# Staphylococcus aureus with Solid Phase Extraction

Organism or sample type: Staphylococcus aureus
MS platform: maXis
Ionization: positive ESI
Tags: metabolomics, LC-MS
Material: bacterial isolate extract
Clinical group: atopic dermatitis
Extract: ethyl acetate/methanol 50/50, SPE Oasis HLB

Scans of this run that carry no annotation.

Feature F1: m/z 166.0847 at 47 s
120.086 250 | 121.080 130 | 138.996 167 | 143.995 150 | 162.006 338 | 166.083 999

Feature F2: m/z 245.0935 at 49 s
181.096 999 | 182.112 121 | 245.091 835

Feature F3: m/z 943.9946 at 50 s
249.064 27 | 331.979 53 | 412.946 69 | 431.020 76 | 472.956 85 | 531.839 59 | 637.578 130 | 654.787 78 | 664.986 53 | 668.895 44 | 793.643 57 | 902.025 84 | 940.110 27 | 943.996 999

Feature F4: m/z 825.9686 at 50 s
155.987 110 | 158.023 65 | 249.907 70 | 259.102 85 | 263.900 69 | 272.941 88 | 317.935 74 | 319.938 96 | 337.895 90 | 360.924 105 | 375.908 111 | 449.910 111 | 469.899 145 | 470.904 69 | 534.071 108 | 581.934 196 | 583.939 77 | 622.009 262 | 625.020 100 | 695.917 69 | 695.962 70 | 825.957 999

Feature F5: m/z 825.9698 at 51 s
187.944 72 | 205.096 114 | 206.096 69 | 228.909 57 | 245.889 68 | 256.958 54 | 258.970 60 | 274.934 68 | 297.970 68 | 302.107 71 | 308.906 81 | 320.919 53 | 469.922 119 | 540.002 76 | 581.925 118 | 583.960 55 | 584.909 55 | 622.034 102 | 622.066 72 | 693.923 65 | 714.953 103 | 825.970 999

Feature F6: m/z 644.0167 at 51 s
115.054 254 | 164.929 135 | 268.099 139 | 374.880 246 | 387.054 174 | 467.902 151 | 545.323 163 | 644.010 999

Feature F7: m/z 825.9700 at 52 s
205.097 165 | 221.944 51 | 245.886 49 | 319.887 58 | 337.889 49 | 429.908 69 | 467.929 61 | 469.914 71 | 545.996 71 | 549.097 51 | 581.940 57 | 622.038 58 | 623.070 47 | 693.779 64 | 693.935 56 | 694.989 51 | 695.921 50 | 741.797 50 | 747.040 84 | 791.671 57 | 822.976 55 | 825.969 999

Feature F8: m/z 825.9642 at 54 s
205.095 76 | 245.888 106 | 247.891 156 | 261.895 103 | 263.905 175 | 312.895 71 | 337.904 74 | 348.971 68 | 357.920 89 | 469.926 167 | 471.963 82 | 518.011 67 | 545.991 79 | 565.295 82 | 581.936 370 | 582.929 66 | 602.010 71 | 622.023 217 | 693.942 243 | 695.935 73 | 822.051 98 | 825.970 999

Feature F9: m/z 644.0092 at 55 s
321.210 47 | 364.271 152 | 413.257 179 | 546.776 116 | 547.988 88 | 644.008 999

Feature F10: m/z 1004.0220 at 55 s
389.928 82 | 412.813 39 | 461.039 64 | 501.484 61 | 534.895 36 | 554.748 51 | 564.858 56 | 605.785 61 | 616.739 56 | 664.056 56 | 667.017 95 | 683.909 41 | 743.083 62 | 777.206 46 | 791.652 39 | 922.004 53 | 943.920 105 | 943.994 999 | 944.996 186 | 945.431 59 | 946.006 108

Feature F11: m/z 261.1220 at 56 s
107.047 88 | 108.049 77 | 136.071 75 | 139.826 31 | 214.930 55 | 227.115 95 | 237.942 67 | 242.146 83 | 261.118 999

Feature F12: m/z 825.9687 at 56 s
173.994 80 | 188.070 95 | 203.050 77 | 205.099 119 | 247.888 102 | 263.899 64 | 266.880 73 | 317.932 52 | 321.923 60 | 333.912 57 | 357.895 54 | 377.905 57 | 384.883 53 | 412.913 56 | 453.949 75 | 581.932 107 | 595.320 54 | 622.026 193 | 635.979 55 | 644.006 74 | 693.954 147 | 825.962 999

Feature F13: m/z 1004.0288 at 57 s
250.105 132 | 257.090 134 | 264.105 70 | 340.111 175 | 379.136 75 | 576.819 54 | 742.994 46 | 886.998 70 | 922.009 83 | 943.803 46 | 943.850 102 | 943.899 150 | 943.994 999 | 944.985 298 | 946.031 137 | 947.855 64 | 976.764 75

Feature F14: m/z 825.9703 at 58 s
184.983 73 | 247.921 61 | 248.908 58 | 263.899 59 | 270.941 87 | 277.924 79 | 336.875 56 | 340.931 66 | 357.912 94 | 376.817 66 | 379.911 68 | 382.987 87 | 470.919 110 | 472.906 70 | 542.170 62 | 580.931 66 | 581.916 82 | 623.028 91 | 662.990 70 | 693.944 94 | 718.576 86 | 825.969 999

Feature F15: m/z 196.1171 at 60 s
86.056 134 | 120.080 999 | 121.085 360 | 125.123 83 | 190.934 32

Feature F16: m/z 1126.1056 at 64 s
188.068 276 | 189.045 57 | 189.072 34 | 202.922 41 | 205.054 34 | 205.096 999 | 206.099 52 | 207.081 31 | 319.940 35 | 622.013 37 | 657.973 32 | 658.985 32 | 921.990 308 | 923.014 71 | 923.805 32 | 969.353 32

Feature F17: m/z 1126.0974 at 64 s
160.084 31 | 188.071 365 | 189.069 44 | 205.096 999 | 206.072 47 | 206.098 47 | 207.100 42 | 564.957 47 | 922.003 224 | 923.028 59

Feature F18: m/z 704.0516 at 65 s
249.058 143 | 339.208 160 | 341.219 97 | 416.985 120 | 442.068 103 | 496.844 140 | 505.607 73 | 561.951 107 | 644.007 999 | 657.249 140

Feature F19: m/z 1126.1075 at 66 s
164.926 38 | 188.071 514 | 202.009 36 | 205.053 41 | 205.095 999 | 206.106 35 | 207.101 31 | 319.926 50 | 433.942 30 | 531.794 39 | 677.959 35 | 759.582 52 | 790.004 30 | 922.013 237 | 923.008 45 | 923.051 62 | 1013.950 34

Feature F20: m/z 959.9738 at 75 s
222.901 310 | 249.062 216 | 298.121 169 | 337.105 378 | 465.046 290 | 496.089 223 | 604.899 263 | 614.974 229 | 644.018 250 | 662.195 236 | 713.938 310 | 790.999 263 | 852.745 243 | 897.232 297 | 924.931 257 | 957.905 229 | 957.965 277 | 958.011 999

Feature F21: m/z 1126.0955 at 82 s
188.070 439 | 189.074 46 | 205.094 999 | 206.098 157 | 922.011 305 | 923.009 72

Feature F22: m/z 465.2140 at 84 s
188.066 679 | 205.093 999 | 206.097 76 | 323.034 111 | 375.139 190 | 419.189 138

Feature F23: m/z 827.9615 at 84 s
188.070 140 | 205.098 229 | 206.069 71 | 245.893 106 | 267.876 93 | 331.947 78 | 335.913 132 | 395.027 110 | 413.991 82 | 475.962 72 | 477.992 65 | 540.005 107 | 561.914 93 | 581.932 76 | 607.974 67 | 622.024 437 | 623.013 98 | 694.948 75 | 789.994 72 | 825.863 67 | 825.910 219 | 825.963 999

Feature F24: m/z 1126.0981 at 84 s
188.069 318 | 189.072 40 | 205.096 999 | 206.098 154 | 922.006 258

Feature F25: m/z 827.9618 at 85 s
188.068 124 | 205.060 245 | 205.089 404 | 209.111 134 | 236.966 134 | 264.892 87 | 317.891 80 | 335.892 138 | 341.028 80 | 364.049 115 | 369.966 89 | 371.972 113 | 378.890 99 | 411.944 91 | 455.991 101 | 540.001 134 | 581.931 163 | 622.025 999 | 623.030 264 | 825.835 119 | 825.872 87 | 825.967 962

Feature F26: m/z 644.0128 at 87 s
279.057 72 | 513.223 161 | 538.967 72 | 556.773 55 | 582.006 42 | 615.935 104 | 644.012 999

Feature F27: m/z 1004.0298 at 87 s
83.025 87 | 387.003 51 | 435.968 46 | 532.903 160 | 649.908 43 | 677.993 35 | 703.493 91 | 789.893 33 | 926.065 40 | 943.992 999 | 944.162 49 | 945.003 349

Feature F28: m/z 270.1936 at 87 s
98.061 131 | 181.149 189 | 182.071 208 | 183.140 102 | 211.141 448 | 231.066 93 | 252.208 128 | 253.163 173 | 270.190 999

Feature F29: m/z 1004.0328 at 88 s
83.020 69 | 283.108 49 | 325.044 42 | 340.010 37 | 386.996 35 | 609.247 42 | 659.240 35 | 705.291 35 | 886.998 84 | 943.825 40 | 944.001 999 | 945.000 293 | 946.008 105

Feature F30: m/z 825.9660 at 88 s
167.940 125 | 173.961 99 | 205.106 89 | 247.934 109 | 263.903 89 | 266.876 105 | 304.887 73 | 335.894 73 | 337.904 109 | 339.895 172 | 429.920 99 | 437.997 89 | 469.923 131 | 470.905 75 | 581.954 105 | 583.940 81 | 622.043 75 | 623.028 79 | 693.973 137 | 694.946 77 | 711.966 127 | 825.964 999

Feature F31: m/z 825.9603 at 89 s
245.864 79 | 264.892 106 | 265.894 78 | 266.838 75 | 266.879 74 | 319.925 61 | 371.926 71 | 449.920 55 | 452.114 72 | 467.905 57 | 469.923 112 | 470.914 69 | 478.966 62 | 543.914 71 | 559.650 98 | 563.664 68 | 581.919 93 | 582.010 91 | 693.941 137 | 789.967 62 | 822.029 68 | 825.959 999

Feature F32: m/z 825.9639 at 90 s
245.888 79 | 247.886 64 | 252.962 61 | 263.901 55 | 275.907 63 | 335.896 57 | 337.899 57 | 347.930 73 | 355.902 55 | 415.921 62 | 431.956 93 | 451.922 59 | 469.932 75 | 478.977 61 | 498.711 80 | 560.279 58 | 561.870 67 | 676.011 58 | 693.949 90 | 822.011 177 | 823.042 68 | 825.968 999

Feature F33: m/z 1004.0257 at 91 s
258.948 57 | 468.081 88 | 474.968 43 | 624.883 43 | 741.071 65 | 804.076 62 | 881.951 37 | 924.057 74 | 943.780 31 | 943.852 125 | 943.995 999 | 944.883 31 | 944.994 333 | 945.976 100

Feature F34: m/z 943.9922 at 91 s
347.873 42 | 361.057 50 | 368.453 25 | 418.854 26 | 499.215 24 | 517.991 34 | 545.950 48 | 568.918 34 | 602.009 40 | 608.977 40 | 619.996 50 | 677.976 31 | 789.975 32 | 827.948 31 | 830.129 13 | 847.410 30 | 883.283 29 | 902.004 51 | 943.987 999

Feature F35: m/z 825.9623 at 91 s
236.957 64 | 245.894 59 | 250.890 53 | 263.897 126 | 274.941 55 | 349.839 55 | 357.907 94 | 429.902 65 | 452.937 60 | 469.922 73 | 470.925 54 | 487.934 58 | 489.913 61 | 563.919 64 | 563.979 64 | 581.923 50 | 639.896 58 | 673.805 61 | 693.950 48 | 694.960 83 | 822.067 60 | 825.961 999

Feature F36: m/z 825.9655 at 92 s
183.910 40 | 205.095 37 | 238.951 57 | 243.882 49 | 254.965 42 | 256.967 39 | 266.877 115 | 275.905 51 | 315.902 45 | 321.933 66 | 337.892 88 | 353.923 56 | 355.903 48 | 359.899 53 | 495.978 63 | 543.913 44 | 579.236 49 | 581.944 55 | 583.934 41 | 584.198 45 | 695.964 50 | 825.967 999

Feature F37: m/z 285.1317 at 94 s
85.063 128 | 95.082 133 | 101.056 177 | 103.074 115 | 107.085 167 | 143.109 115 | 164.150 120 | 166.060 245 | 195.183 115 | 202.940 141 | 213.164 172 | 224.244 115 | 227.197 151 | 237.043 117 | 242.961 146 | 243.228 180 | 252.910 125 | 263.065 133 | 265.265 133 | 269.143 123 | 283.096 146 | 285.130 999

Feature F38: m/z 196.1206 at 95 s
84.076 104 | 110.075 110 | 120.077 999 | 121.088 104 | 132.051 90 | 144.963 77 | 147.075 157 | 147.116 161 | 172.991 102 | 176.973 55 | 186.927 120 | 190.981 102

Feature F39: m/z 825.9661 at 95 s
196.090 173 | 201.918 93 | 207.062 121 | 238.958 115 | 238.980 87 | 245.899 106 | 247.910 128 | 263.903 225 | 266.888 167 | 299.925 93 | 313.891 111 | 320.908 119 | 337.900 97 | 455.953 130 | 469.915 154 | 559.913 119 | 563.912 126 | 582.912 95 | 693.873 126 | 693.987 102 | 695.953 236 | 825.969 999

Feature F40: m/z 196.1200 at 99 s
103.038 252 | 113.069 210 | 120.050 290 | 120.078 999 | 121.065 261 | 131.044 224 | 131.097 177 | 172.996 173 | 174.969 219 | 178.065 224

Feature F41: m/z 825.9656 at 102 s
186.035 56 | 229.918 48 | 245.883 93 | 246.890 47 | 262.894 58 | 263.897 66 | 263.918 53 | 264.854 48 | 312.898 74 | 333.096 90 | 391.927 50 | 466.914 61 | 469.923 70 | 470.900 59 | 546.942 54 | 561.929 75 | 581.932 208 | 602.031 50 | 677.999 75 | 693.945 115 | 695.936 74 | 825.967 999

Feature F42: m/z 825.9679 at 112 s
232.895 66 | 243.889 59 | 245.877 69 | 246.911 70 | 261.106 80 | 268.875 58 | 271.000 67 | 276.129 77 | 283.073 64 | 299.930 69 | 335.905 59 | 337.912 72 | 351.944 70 | 384.181 83 | 561.918 75 | 581.949 120 | 582.906 75 | 670.704 64 | 689.995 67 | 693.949 102 | 804.255 59 | 825.963 999

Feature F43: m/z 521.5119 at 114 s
229.933 210 | 247.938 183 | 248.907 193 | 261.124 999 | 262.118 241 | 318.915 114 | 365.920 90 | 424.224 52 | 431.956 193

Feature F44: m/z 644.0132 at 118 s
181.104 300 | 323.114 157 | 327.058 148 | 332.072 110 | 335.069 152 | 339.221 72 | 383.128 262 | 386.166 102 | 387.253 212 | 411.058 237 | 413.964 140 | 584.337 144 | 644.010 999

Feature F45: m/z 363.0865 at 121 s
116.072 999 | 129.094 356 | 166.061 607 | 176.120 612 | 219.141 230 | 227.012 225 | 235.131 220 | 245.098 239 | 246.012 248 | 246.129 211 | 264.134 230 | 284.838 257 | 317.066 356 | 333.047 679 | 347.031 207 | 355.153 270 | 356.165 310 | 360.682 266 | 361.040 698 | 361.069 283 | 361.193 396 | 363.089 225

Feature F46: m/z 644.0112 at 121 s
215.118 157 | 263.119 94 | 277.120 150 | 339.934 138 | 354.198 198 | 383.327 49 | 385.235 97 | 389.188 135 | 451.108 90 | 538.014 56 | 644.013 999

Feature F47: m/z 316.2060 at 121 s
91.053 167 | 102.039 198 | 129.094 156 | 159.063 152 | 205.193 125 | 216.120 182 | 228.072 235 | 243.130 129 | 244.122 384 | 316.210 999

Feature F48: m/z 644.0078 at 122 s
194.840 126 | 298.065 97 | 334.054 97 | 334.797 208 | 363.058 141 | 387.161 160 | 403.191 189 | 539.111 137 | 644.007 999

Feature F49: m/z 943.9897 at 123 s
261.854 57 | 331.139 78 | 363.095 57 | 436.922 53 | 489.151 60 | 523.225 59 | 621.958 52 | 675.971 32 | 679.121 32 | 686.979 78 | 716.301 49 | 792.028 22 | 793.045 55 | 829.740 35 | 903.006 57 | 926.551 27 | 941.664 17 | 943.991 999

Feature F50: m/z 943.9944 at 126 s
340.012 78 | 469.690 37 | 481.257 67 | 572.837 20 | 579.699 58 | 593.743 103 | 676.042 22 | 677.966 58 | 701.220 67 | 739.952 78 | 748.787 58 | 792.999 53 | 887.488 50 | 936.170 26 | 936.740 19 | 943.987 999

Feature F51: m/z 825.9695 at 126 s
167.067 101 | 234.917 68 | 247.892 110 | 252.930 76 | 255.084 96 | 261.900 98 | 263.899 102 | 284.895 129 | 355.915 63 | 372.183 60 | 386.909 84 | 386.943 63 | 418.957 60 | 471.906 96 | 487.933 96 | 581.915 94 | 583.963 98 | 693.876 65 | 693.944 71 | 694.919 93 | 695.939 71 | 825.967 999

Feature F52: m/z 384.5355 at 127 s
101.070 192 | 110.070 268 | 183.149 166 | 184.148 75 | 199.105 110 | 202.109 86 | 217.117 999 | 218.121 88 | 235.118 212 | 237.122 87 | 249.099 115 | 259.131 91 | 266.122 417 | 267.130 84 | 296.157 259 | 297.168 81 | 300.145 129 | 314.169 608 | 315.158 231 | 345.164 107 | 363.178 299 | 378.866 123

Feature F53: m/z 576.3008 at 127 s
110.073 72 | 155.089 106 | 166.062 78 | 183.147 114 | 207.119 64 | 208.107 102 | 217.116 535 | 225.132 65 | 235.120 536 | 248.111 65 | 249.093 155 | 266.122 577 | 276.105 79 | 314.171 999 | 315.167 173 | 335.184 102 | 363.175 277 | 397.210 71 | 500.238 196 | 502.239 74 | 573.314 68 | 576.298 549

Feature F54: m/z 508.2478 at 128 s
110.061 62 | 169.056 45 | 199.102 34 | 209.104 93 | 227.116 146 | 228.107 49 | 235.084 28 | 253.094 34 | 271.119 34 | 281.947 54 | 333.156 31 | 365.069 27 | 373.194 42 | 391.207 113 | 413.172 44 | 419.182 49 | 419.206 53 | 437.223 61 | 447.177 34 | 505.794 37 | 506.435 36 | 508.252 999

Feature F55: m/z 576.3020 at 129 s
126.054 60 | 155.092 52 | 183.147 118 | 195.111 91 | 217.114 458 | 218.121 53 | 234.133 57 | 235.115 204 | 249.097 56 | 266.120 417 | 314.171 999 | 315.174 210 | 345.167 65 | 363.177 235 | 364.176 130 | 391.174 63 | 428.212 57 | 500.237 72 | 524.308 56 | 545.310 66 | 573.313 89 | 576.302 294

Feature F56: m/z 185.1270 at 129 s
101.076 263 | 113.059 277 | 115.959 128 | 139.062 156 | 140.087 107 | 144.989 167 | 181.086 185 | 185.125 999

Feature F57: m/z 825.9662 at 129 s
155.979 89 | 228.904 77 | 252.921 68 | 256.970 52 | 262.893 46 | 267.859 60 | 295.902 35 | 315.060 63 | 337.903 71 | 468.918 83 | 498.017 64 | 516.282 55 | 523.978 51 | 550.026 51 | 567.197 46 | 581.947 157 | 693.941 100 | 694.956 38 | 695.912 50 | 701.040 42 | 822.968 66 | 825.969 999

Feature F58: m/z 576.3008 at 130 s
101.070 80 | 110.066 103 | 166.060 77 | 167.118 81 | 207.124 144 | 217.117 483 | 218.125 118 | 229.161 75 | 235.118 442 | 236.110 81 | 249.096 298 | 252.147 75 | 266.124 438 | 267.121 86 | 303.160 85 | 314.171 999 | 315.172 135 | 345.163 89 | 363.179 309 | 460.229 70 | 500.234 205 | 576.305 96

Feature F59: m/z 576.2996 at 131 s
155.089 155 | 181.086 132 | 186.057 88 | 191.126 84 | 217.120 509 | 218.121 145 | 235.116 780 | 248.113 89 | 249.100 192 | 266.124 300 | 314.167 999 | 315.170 116 | 318.171 114 | 328.165 82 | 332.061 94 | 339.176 89 | 339.215 132 | 363.176 373 | 391.175 85 | 419.723 114 | 545.315 99 | 576.293 437

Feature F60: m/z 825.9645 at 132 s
177.981 72 | 212.914 60 | 236.965 67 | 247.895 69 | 251.082 76 | 283.028 89 | 337.905 89 | 357.902 106 | 358.892 130 | 359.898 90 | 411.966 64 | 515.159 72 | 540.927 83 | 559.940 62 | 563.918 67 | 581.938 239 | 583.860 76 | 603.298 79 | 675.981 72 | 693.944 70 | 823.041 73 | 825.964 999
